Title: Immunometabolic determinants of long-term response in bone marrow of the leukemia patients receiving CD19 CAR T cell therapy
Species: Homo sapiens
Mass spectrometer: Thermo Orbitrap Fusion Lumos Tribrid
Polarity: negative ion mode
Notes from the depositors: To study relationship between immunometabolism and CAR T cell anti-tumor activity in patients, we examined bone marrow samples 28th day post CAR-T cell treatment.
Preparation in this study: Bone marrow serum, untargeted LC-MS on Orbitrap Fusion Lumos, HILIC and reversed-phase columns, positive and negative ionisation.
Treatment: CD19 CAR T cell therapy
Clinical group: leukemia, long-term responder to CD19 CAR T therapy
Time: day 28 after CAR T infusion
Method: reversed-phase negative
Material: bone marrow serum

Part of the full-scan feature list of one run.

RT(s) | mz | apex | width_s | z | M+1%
628 | 825.5487 | 4.8e5 | 83 | - | -
628 | 490.3620 | 3.4e5 | 2 | - | -
628 | 103.9314 | 2.8e5 | 24 | - | -
628 | 531.0469 | 2.2e5 | 10 | - | -
629 | 193.9267 | 1.3e6 | 83 | - | -
629 | 341.2698 | 1.3e6 | 3 | - | -
629 | 312.1723 | 6.7e5 | 28 | - | -
629 | 717.2928 | 4.0e5 | 15 | - | -
629 | 590.3472 | 3.9e5 | 5 | - | -
629 | 640.2933 | 3.2e5 | 14 | - | -
629 | 366.9829 | 3.0e5 | 5 | - | -
629 | 325.1845 | 2.9e5 | 22 | - | -
629 | 790.5413 | 2.7e5 | 5 | - | -
629 | 345.8343 | 2.7e5 | 9 | - | -
629 | 810.5663 | 2.6e5 | 19 | - | -
629 | 206.9883 | 2.6e5 | 17 | - | -
629 | 346.8323 | 2.6e5 | 8 | - | -
629 | 307.0188 | 2.5e5 | 2 | - | -
629 | 145.9236 | 2.3e5 | 9 | - | -
629 | 164.9969 | 2.2e5 | 12 | - | -
629 | 129.0557 | 2.0e5 | 5 | - | -
630 | 527.3956 | 1.1e6 | 2 | - | -
630 | 369.3009 | 4.8e5 | 5 | - | -
631 | 449.0433 | 2.6e5 | 19 | - | -
631 | 455.3747 | 4.5e5 | 3 | - | -
631 | 345.2799 | 4.0e5 | 3 | - | -
631 | 293.1792 | 3.1e5 | 11 | - | -
632 | 377.2697 | 8.0e5 | 4 | - | -
632 | 319.2645 | 7.5e5 | 2 | - | -
632 | 425.3278 | 4.4e5 | 18 | - | -
633 | 353.2698 | 9.6e5 | 5 | - | -
633 | 507.2238 | 6.5e5 | 9 | - | -
633 | 405.3014 | 4.8e5 | 2 | - | -
633 | 490.3624 | 4.5e5 | 2 | - | -
633 | 627.0290 | 2.9e5 | 13 | - | -
633 | 116.9957 | 2.8e5 | 17 | - | -
633 | 525.0371 | 2.6e5 | 26 | - | -
633 | 261.9140 | 4.5e5 | 82 | - | -
633 | 411.3121 | 2.8e5 | 3 | - | -
633 | 607.0223 | 2.8e5 | 6 | - | -
633 | 599.0351 | 2.4e5 | 5 | - | -
634 | 149.9369 | 1.2e6 | 79 | - | -
634 | 816.5323 | 4.2e5 | 78 | - | -
634 | 375.0260 | 2.8e5 | 10 | - | -
634 | 212.9978 | 2.2e5 | 8 | - | -
635 | 552.3312 | 4.0e5 | 10 | - | -
635 | 531.3693 | 3.1e5 | 7 | - | -
635 | 533.0246 | 2.8e5 | 18 | - | -
635 | 876.5757 | 2.7e5 | 8 | - | -
635 | 583.0021 | 2.6e5 | 5 | - | -
635 | 617.0261 | 2.5e5 | 5 | - | -
635 | 508.3731 | 2.2e5 | 3 | - | -
635 | 895.5516 | 2.4e5 | 19 | - | -
636 | 519.3694 | 5.0e5 | 2 | - | -
636 | 487.3425 | 4.8e5 | 16 | - | -
636 | 300.9390 | 3.4e5 | 13 | - | -
636 | 409.2963 | 6.8e5 | 3 | - | -
636 | 449.3279 | 6.8e5 | 5 | - | -
636 | 573.0374 | 2.7e5 | 12 | - | -
636 | 548.9992 | 2.7e5 | 6 | - | -
637 | 307.0190 | 2.7e5 | 6 | - | -
638 | 413.3276 | 3.9e5 | 2 | - | -
638 | 405.3013 | 3.8e5 | 3 | - | -
638 | 104.9290 | 2.9e5 | 9 | - | -
638 | 502.9959 | 2.8e5 | 12 | - | -
638 | 395.0328 | 2.4e5 | 6 | - | -
638 | 422.9901 | 2.9e5 | 5 | - | -
638 | 509.0436 | 2.6e5 | 11 | - | -
638 | 366.9831 | 2.3e5 | 5 | - | -
639 | 421.0298 | 2.3e5 | 4 | - | -
640 | 492.3779 | 4.4e5 | 4 | - | -
640 | 492.9929 | 2.5e5 | 6 | - | -
640 | 547.0023 | 2.4e5 | 12 | - | -
641 | 345.2800 | 5.1e5 | 3 | - | -
641 | 468.3778 | 4.4e5 | 11 | - | -
641 | 548.9991 | 2.4e5 | 7 | - | -
642 | 597.0559 | 2.8e5 | 4 | - | -
642 | 515.0340 | 2.4e5 | 3 | - | -
642 | 581.0056 | 2.3e5 | 3 | - | -
642 | 469.3538 | 9.0e5 | 2 | - | -
642 | 553.0318 | 2.8e5 | 3 | - | -
642 | 503.0343 | 2.8e5 | 8 | - | -
642 | 609.0185 | 2.8e5 | 7 | - | -
642 | 581.0448 | 2.6e5 | 4 | - | -
643 | 379.2854 | 3.2e5 | 2 | - | -
643 | 545.0435 | 2.9e5 | 9 | - | -
643 | 423.0275 | 2.6e5 | 3 | - | -
643 | 277.0099 | 3.0e5 | 12 | - | -
643 | 441.0367 | 3.0e5 | 17 | - | -
644 | 451.3434 | 1.3e6 | 6 | 1 | 31
644 | 369.1740 | 4.8e5 | 22 | - | -
644 | 553.4114 | 4.2e5 | 8 | - | -
644 | 551.3955 | 3.8e5 | 18 | - | -
644 | 518.3935 | 3.7e5 | 4 | - | -
644 | 625.0503 | 3.3e5 | 34 | - | -
644 | 675.0463 | 3.2e5 | 8 | - | -
644 | 531.3684 | 2.7e5 | 3 | - | -
644 | 449.0433 | 2.6e5 | 9 | - | -
644 | 443.0337 | 2.5e5 | 7 | - | -
644 | 525.0560 | 2.5e5 | 4 | - | -
644 | 530.3256 | 7.1e5 | 9 | - | -
644 | 297.2437 | 6.7e5 | 3 | - | -
644 | 510.3883 | 5.7e5 | 6 | - | -
645 | 492.3779 | 4.2e5 | 8 | - | -
645 | 647.0518 | 3.5e5 | 10 | - | -
645 | 495.0460 | 2.4e5 | 5 | - | -
647 | 393.3011 | 1.3e6 | 4 | - | -
647 | 651.0273 | 3.2e5 | 9 | - | -
647 | 560.9989 | 2.8e5 | 5 | - | -
647 | 425.3277 | 4.9e5 | 4 | - | -
647 | 609.0388 | 3.2e5 | 9 | - | -
647 | 185.0030 | 2.8e5 | 3 | - | -
648 | 327.2331 | 8.4e5 | 2 | - | -
648 | 475.1640 | 6.6e5 | 2 | - | -
648 | 503.0342 | 2.7e5 | 4 | - | -
648 | 524.9993 | 2.7e5 | 21 | - | -
648 | 253.0103 | 2.5e5 | 5 | - | -
648 | 550.9958 | 2.4e5 | 6 | - | -
648 | 573.0377 | 3.7e5 | 10 | - | -
649 | 375.0263 | 3.1e5 | 9 | - | -
650 | 525.0372 | 2.9e5 | 9 | - | -
650 | 557.0054 | 2.6e5 | 6 | - | -
650 | 469.3901 | 4.3e5 | 3 | - | -
650 | 591.0282 | 3.5e5 | 18 | - | -
650 | 204.9894 | 3.4e5 | 24 | - | -
650 | 571.0222 | 3.3e5 | 11 | - | -
650 | 531.0469 | 3.3e5 | 8 | - | -
650 | 173.0030 | 3.1e5 | 21 | - | -
651 | 512.4038 | 5.2e5 | 2 | - | -
651 | 128.9968 | 3.1e5 | 24 | - | -
651 | 536.4040 | 8.1e5 | 22 | - | -
652 | 485.3848 | 1.0e6 | 3 | - | -
652 | 523.0403 | 3.7e5 | 31 | - | -
652 | 407.3173 | 3.3e5 | 5 | - | -
652 | 422.9902 | 3.1e5 | 12 | - | -
653 | 188.9979 | 5.3e5 | 32 | - | -
653 | 342.9829 | 3.5e5 | 52 | - | -
653 | 617.0255 | 3.3e5 | 15 | - | -
653 | 475.0402 | 3.3e5 | 9 | - | -
654 | 651.0271 | 4.0e5 | 11 | - | -
654 | 210.9996 | 3.9e5 | 45 | - | -
654 | 675.0467 | 3.4e5 | 5 | - | -
654 | 190.9936 | 3.4e5 | 24 | - | -
654 | 487.3420 | 4.0e5 | 12 | - | -
654 | 316.9859 | 4.0e5 | 27 | - | -
655 | 131.0350 | 3.9e5 | 23 | - | -
655 | 571.0411 | 3.9e5 | 20 | - | -
655 | 665.0431 | 3.6e5 | 5 | - | -
655 | 129.0557 | 2.9e5 | 5 | - | -
655 | 208.9843 | 2.8e5 | 5 | - | -
655 | 405.3014 | 5.4e5 | 16 | - | -
655 | 423.0274 | 2.9e5 | 9 | - | -
655 | 470.9894 | 2.9e5 | 4 | - | -
656 | 507.3692 | 7.7e5 | 37 | - | -
656 | 330.9825 | 3.8e5 | 6 | - | -
656 | 194.9882 | 3.7e5 | 27 | - | -
656 | 192.9894 | 3.6e5 | 8 | - | -
656 | 531.0469 | 3.6e5 | 5 | - | -
656 | 597.0556 | 3.2e5 | 11 | - | -
657 | 246.9814 | 4.3e5 | 46 | - | -
657 | 245.0036 | 3.9e5 | 50 | - | -
658 | 254.9866 | 5.7e5 | 133 | - | -
658 | 206.9884 | 4.5e5 | 24 | - | -
658 | 533.0248 | 4.5e5 | 19 | - | -
658 | 278.9874 | 4.2e5 | 43 | - | -
658 | 412.9868 | 4.0e5 | 2 | - | -
658 | 265.0102 | 4.0e5 | 51 | - | -
658 | 591.0281 | 3.9e5 | 3 | - | -
658 | 128.9967 | 3.3e5 | 6 | - | -
658 | 328.9857 | 3.3e5 | 17 | - | -
658 | 553.0316 | 3.0e5 | 6 | - | -
658 | 480.3098 | 6.9e5 | 13 | - | -
658 | 511.2563 | 6.3e5 | 30 | - | -
658 | 292.9855 | 5.5e5 | 43 | - | -
658 | 581.0246 | 4.8e5 | 24 | - | -
658 | 433.0300 | 4.3e5 | 30 | - | -
658 | 599.0352 | 4.1e5 | 22 | - | -
658 | 307.0189 | 4.0e5 | 18 | - | -
658 | 190.9936 | 3.9e5 | 5 | - | -
658 | 285.0163 | 3.8e5 | 22 | - | -
658 | 159.0074 | 3.0e5 | 5 | - | -
658 | 421.0300 | 2.9e5 | 2 | - | -
659 | 661.0312 | 4.8e5 | 30 | - | -
659 | 502.9959 | 4.6e5 | 25 | - | -
659 | 164.9968 | 3.9e5 | 20 | - | -
659 | 159.0663 | 3.6e5 | 14 | - | -
659 | 375.0262 | 3.4e5 | 11 | - | -
661 | 118.9267 | 6.4e5 | 23 | - | -
661 | 451.3432 | 5.1e5 | 7 | - | -
661 | 136.8917 | 4.9e5 | 5 | - | -
661 | 130.9925 | 4.7e5 | 32 | - | -
661 | 587.0358 | 4.4e5 | 11 | - | -
661 | 459.0276 | 7.9e5 | 52 | - | -
661 | 420.3205 | 7.4e5 | 8 | - | -
661 | 231.9317 | 7.0e5 | 17 | - | -
661 | 407.3171 | 6.4e5 | 10 | - | -
661 | 142.9290 | 4.9e5 | 6 | - | -
661 | 548.9997 | 4.8e5 | 12 | - | -
661 | 609.0182 | 4.8e5 | 14 | - | -
661 | 422.9902 | 4.5e5 | 7 | - | -
